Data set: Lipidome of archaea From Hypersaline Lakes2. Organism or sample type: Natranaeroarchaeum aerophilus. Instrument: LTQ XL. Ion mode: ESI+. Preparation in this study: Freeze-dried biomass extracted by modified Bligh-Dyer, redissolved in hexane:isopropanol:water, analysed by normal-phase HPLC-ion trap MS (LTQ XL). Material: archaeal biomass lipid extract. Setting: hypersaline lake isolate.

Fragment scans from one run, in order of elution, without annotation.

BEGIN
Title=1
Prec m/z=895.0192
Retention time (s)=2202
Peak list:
[216.795,8] [230.827,20] [248.922,71] [304.976,6] [535.278,5] [555.330,6]
[585.094,8] [599.027,24] [602.998,15] [619.237,5] [620.309,8] [621.153,35]
[622.023,14] [861.173,54] [862.289,30] [863.263,47] [864.238,14] [875.118,92]
[876.371,51] [877.213,100] [878.167,40] [879.208,5]
END

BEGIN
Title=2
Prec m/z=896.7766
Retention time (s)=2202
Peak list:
[230.961,3] [248.924,28] [304.880,6] [322.857,5] [340.915,14] [557.414,4]
[585.172,2] [603.196,6] [618.948,5] [621.139,33] [622.063,4] [863.244,6]
[865.071,43] [866.302,3] [877.244,10] [879.067,100] [880.135,5]
END

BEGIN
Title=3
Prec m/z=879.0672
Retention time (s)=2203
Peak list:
[217.044,6] [230.879,13] [249.003,100] [304.916,23] [322.980,10] [333.172,11]
[335.276,6] [337.218,5] [435.239,4] [449.168,4] [529.151,4] [571.101,5]
[580.982,11] [583.221,16] [585.139,26] [599.116,11] [600.164,5] [601.234,36]
[602.391,9] [603.163,44] [860.266,8] [861.234,13]
END

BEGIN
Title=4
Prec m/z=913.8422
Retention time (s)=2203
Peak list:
[270.939,5] [330.887,3] [340.910,5] [362.862,55] [453.296,5] [616.122,3]
[618.306,5] [619.645,4] [621.037,73] [622.072,27] [637.128,57] [639.127,4]
[641.176,66] [648.611,2] [667.393,5] [747.499,3] [883.341,6] [893.643,12]
[894.744,100] [895.704,50] [897.406,6] [911.610,5]
END

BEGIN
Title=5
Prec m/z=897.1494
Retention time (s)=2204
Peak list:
[230.956,5] [248.919,40] [290.871,2] [305.010,8] [308.974,2] [322.921,8]
[341.012,23] [557.443,6] [601.180,3] [603.080,7] [619.104,5] [620.516,3]
[621.123,36] [622.096,18] [623.125,6] [863.229,5] [865.068,55] [866.254,18]
[877.204,11] [878.307,15] [879.175,100] [880.248,32]
END

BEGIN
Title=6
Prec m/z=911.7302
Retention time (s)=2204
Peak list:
[249.045,8] [320.670,7] [340.787,11] [345.989,7] [368.049,10] [445.377,8]
[483.172,14] [621.081,100] [637.296,9] [644.491,16] [646.369,12] [715.391,10]
[780.456,9] [824.840,31] [827.410,8] [865.642,11] [876.816,13] [891.172,8]
[892.706,28] [894.356,55] [895.150,21] [909.285,8]
END

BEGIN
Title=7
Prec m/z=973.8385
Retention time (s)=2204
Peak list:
[248.966,23] [322.932,7] [340.821,100] [415.870,36] [416.758,6] [614.604,54]
[683.005,7] [694.101,21] [695.013,5] [695.831,19] [697.131,14] [698.024,5]
[833.631,5] [939.257,40] [940.318,17] [941.419,8] [953.169,77] [954.227,89]
[955.117,31] [956.137,15] [956.859,17] [971.227,8]
END

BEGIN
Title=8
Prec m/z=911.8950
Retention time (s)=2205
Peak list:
[315.046,14] [340.996,10] [549.258,9] [582.481,10] [616.350,11] [621.027,100]
[639.479,14] [644.309,18] [645.602,13] [647.261,11] [824.728,22] [850.010,10]
[865.127,10] [875.791,13] [879.213,10] [891.766,12] [892.563,21] [893.192,29]
[894.444,26] [895.276,21] [909.491,16] [910.319,39]
END

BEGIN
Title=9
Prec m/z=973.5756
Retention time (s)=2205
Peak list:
[231.025,7] [248.981,35] [322.897,8] [340.949,73] [341.985,7] [415.826,26]
[416.667,7] [613.909,4] [614.589,52] [693.959,23] [694.864,13] [696.034,12]
[697.089,21] [804.586,7] [939.307,43] [940.295,22] [941.328,16] [942.273,5]
[953.156,100] [954.407,97] [955.456,16] [971.409,5]
END

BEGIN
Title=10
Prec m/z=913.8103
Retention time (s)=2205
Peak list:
[270.905,12] [289.031,4] [340.952,3] [362.933,86] [616.798,5] [617.850,4]
[619.509,4] [620.439,3] [621.079,76] [622.070,32] [637.066,97] [639.077,15]
[641.061,100] [643.126,6] [667.432,8] [747.492,3] [803.388,3] [883.335,7]
[894.268,30] [894.890,94] [895.798,51] [896.651,3]
END

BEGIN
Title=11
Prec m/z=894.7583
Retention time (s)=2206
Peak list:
[231.006,14] [249.001,52] [340.940,5] [463.116,5] [583.259,5] [585.265,5]
[599.046,15] [600.096,6] [600.984,7] [602.846,7] [617.399,8] [619.137,6]
[621.102,31] [861.104,52] [862.242,17] [863.214,60] [864.114,13] [875.100,100]
[876.177,64] [877.310,94] [878.217,22] [892.510,23]
END

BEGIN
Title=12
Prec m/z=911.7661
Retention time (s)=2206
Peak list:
[340.857,46] [342.854,15] [496.885,21] [565.214,17] [581.201,21] [607.348,32]
[616.272,14] [618.968,24] [621.027,100] [645.418,15] [646.434,25] [674.515,16]
[683.903,20] [715.146,18] [807.082,26] [824.895,14] [891.915,19] [892.822,95]
[893.885,44] [894.902,83] [901.306,20] [909.789,33]
END

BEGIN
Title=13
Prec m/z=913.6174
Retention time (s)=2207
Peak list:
[270.921,4] [362.909,40] [571.448,2] [616.864,3] [618.025,4] [619.881,3]
[621.034,63] [622.117,22] [637.087,39] [638.943,8] [640.394,5] [641.199,58]
[643.128,3] [667.407,3] [713.591,2] [747.264,7] [803.460,2] [883.254,10]
[893.132,3] [894.751,100] [895.944,17]
END

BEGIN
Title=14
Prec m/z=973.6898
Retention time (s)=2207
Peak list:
[230.879,7] [248.994,23] [322.860,9] [340.923,100] [415.803,19] [416.852,8]
[614.581,71] [680.891,9] [693.784,13] [694.943,8] [695.997,16] [696.976,14]
[697.840,7] [899.396,6] [939.263,31] [940.312,18] [941.386,11] [942.378,8]
[953.174,100] [954.309,81] [955.222,31] [971.346,12]
END

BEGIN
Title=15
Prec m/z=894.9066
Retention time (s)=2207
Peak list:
[230.912,7] [248.852,52] [322.937,6] [584.886,6] [598.865,15] [601.079,8]
[617.057,9] [619.263,7] [620.317,6] [621.097,33] [792.954,5] [860.520,18]
[861.136,30] [862.288,31] [863.300,33] [864.144,14] [875.052,96] [876.221,60]
[877.199,100] [878.241,27] [892.398,9] [893.355,9]
END

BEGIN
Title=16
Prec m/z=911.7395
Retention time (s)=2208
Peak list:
[362.953,30] [613.617,29] [614.572,26] [616.137,36] [618.488,43] [620.992,100]
[635.491,26] [637.150,28] [639.104,64] [644.316,42] [689.132,36] [752.469,28]
[772.818,49] [781.425,30] [824.570,67] [825.388,41] [890.771,37] [892.392,50]
[893.073,100] [893.852,76] [894.945,96] [909.191,68]
END

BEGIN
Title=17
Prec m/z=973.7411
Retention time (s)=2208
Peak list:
[248.928,35] [304.998,11] [322.822,7] [340.915,91] [415.800,32] [614.226,21]
[614.835,44] [621.117,7] [683.070,10] [693.972,18] [696.069,12] [900.470,8]
[939.275,39] [940.309,27] [941.297,10] [953.325,97] [954.239,100] [954.951,67]
[956.251,17] [957.268,13] [971.194,8] [972.175,8]
END

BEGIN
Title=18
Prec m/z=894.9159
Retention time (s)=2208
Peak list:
[217.143,7] [230.946,11] [249.028,72] [304.868,5] [322.740,7] [599.059,14]
[601.142,6] [603.038,12] [617.124,6] [621.138,48] [683.091,5] [859.276,5]
[861.245,50] [862.202,26] [863.111,29] [863.936,6] [864.559,8] [875.200,100]
[876.308,47] [877.247,81] [878.144,30] [892.305,7]
END

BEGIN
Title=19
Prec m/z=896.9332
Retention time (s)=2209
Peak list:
[187.059,3] [230.990,4] [248.922,27] [290.992,3] [304.899,8] [308.882,3]
[322.821,8] [340.953,20] [557.485,3] [601.104,3] [603.164,6] [618.948,6]
[621.075,69] [622.012,16] [622.919,4] [863.241,10] [864.349,5] [865.129,36]
[866.289,4] [877.162,15] [878.978,100] [880.160,8]
END

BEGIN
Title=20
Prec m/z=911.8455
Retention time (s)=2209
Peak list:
[340.901,35] [355.994,20] [362.919,15] [503.544,15] [589.267,14] [610.255,12]
[614.825,11] [621.185,100] [639.198,82] [644.188,20] [684.530,12] [690.898,24]
[697.084,31] [742.843,14] [777.061,12] [807.093,12] [864.272,14] [885.433,13]
[891.883,17] [893.246,61] [894.350,38] [895.215,37]
END

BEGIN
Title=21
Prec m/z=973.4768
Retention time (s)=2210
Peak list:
[248.878,15] [304.933,4] [308.911,4] [340.850,88] [415.803,15] [416.670,4]
[614.073,9] [614.764,48] [619.769,4] [680.780,15] [693.732,16] [694.647,9]
[695.473,5] [697.092,15] [939.370,31] [940.351,21] [941.281,7] [953.252,84]
[954.411,100] [955.394,16] [956.417,5] [971.389,6]
END

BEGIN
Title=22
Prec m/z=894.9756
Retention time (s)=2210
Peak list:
[248.897,58] [304.898,6] [340.930,6] [582.203,5] [599.093,21] [600.115,5]
[601.119,6] [603.069,10] [612.063,5] [620.966,53] [621.981,5] [681.875,6]
[858.568,7] [861.202,49] [862.049,21] [863.229,36] [864.327,5] [875.134,77]
[876.111,59] [877.220,100] [878.300,24] [892.460,5]
END

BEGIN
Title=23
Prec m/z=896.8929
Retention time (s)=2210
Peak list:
[230.958,4] [248.915,28] [290.958,2] [305.014,5] [322.952,6] [340.945,17]
[557.485,4] [601.173,2] [602.946,10] [604.133,3] [619.042,9] [621.056,100]
[622.102,26] [863.145,8] [864.409,9] [865.227,36] [877.121,18] [878.636,39]
[879.277,58] [880.315,5]
END

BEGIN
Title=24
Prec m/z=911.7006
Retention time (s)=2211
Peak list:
[340.884,28] [458.176,7] [499.440,8] [561.038,6] [603.231,9] [614.577,21]
[617.428,11] [618.831,20] [621.120,45] [635.932,8] [636.950,11] [638.971,21]
[644.168,12] [645.268,7] [825.314,7] [827.019,10] [891.254,11] [892.732,100]
[893.935,14] [894.687,26] [895.438,9] [909.382,23]
END

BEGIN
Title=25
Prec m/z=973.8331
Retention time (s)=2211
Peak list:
[248.977,16] [322.967,6] [340.979,100] [415.509,9] [614.719,66] [615.705,6]
[634.841,5] [680.714,8] [682.545,5] [693.880,6] [696.069,5] [697.013,8]
[901.439,7] [938.921,7] [939.580,12] [940.360,12] [941.367,9] [953.306,45]
[954.527,73] [955.481,10] [956.466,6] [971.469,7]
END

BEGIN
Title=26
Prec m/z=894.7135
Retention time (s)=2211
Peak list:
[230.906,12] [248.950,45] [305.017,5] [340.806,8] [581.012,9] [599.005,22]
[601.139,8] [603.125,5] [618.177,5] [621.122,27] [681.827,5] [682.977,4]
[725.303,4] [861.268,49] [862.185,29] [863.212,33] [864.373,4] [875.146,100]
[876.122,61] [877.200,59] [878.252,10] [892.387,6]
END

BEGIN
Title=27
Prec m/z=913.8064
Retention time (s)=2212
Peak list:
[270.956,6] [340.886,2] [362.838,75] [451.202,2] [615.528,2] [619.180,3]
[620.068,2] [621.013,29] [622.163,14] [637.108,97] [639.064,13] [641.053,100]
[667.451,3] [883.322,5] [893.169,3] [894.745,43] [895.901,27] [897.136,2]
END

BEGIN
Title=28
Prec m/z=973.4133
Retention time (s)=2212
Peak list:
[248.884,15] [322.910,5] [340.890,93] [341.877,5] [415.739,15] [613.774,14]
[614.605,72] [680.623,10] [693.827,12] [694.906,6] [696.042,9] [697.178,9]
[698.265,7] [700.217,4] [939.224,25] [940.262,11] [941.201,4] [953.176,61]
[954.411,100] [955.472,21] [956.308,4] [971.309,9]
END

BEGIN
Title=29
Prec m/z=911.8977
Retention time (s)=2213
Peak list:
[340.855,36] [362.880,16] [553.153,12] [614.515,24] [615.796,15] [618.725,15]
[621.111,68] [632.059,14] [639.141,100] [646.647,11] [788.606,10] [851.289,12]
[859.552,11] [875.802,12] [889.544,16] [891.320,12] [892.312,74] [893.212,41]
[893.900,38] [894.820,92] [909.273,13] [910.378,32]
END

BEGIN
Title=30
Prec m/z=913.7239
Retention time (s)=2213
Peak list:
[270.844,4] [340.884,3] [362.881,75] [616.947,3] [619.551,4] [621.031,32]
[622.210,20] [636.995,95] [639.187,13] [640.972,100] [643.234,2] [667.424,5]
[747.271,3] [883.432,6] [894.032,5] [894.642,36] [895.817,32] [897.352,2]
END
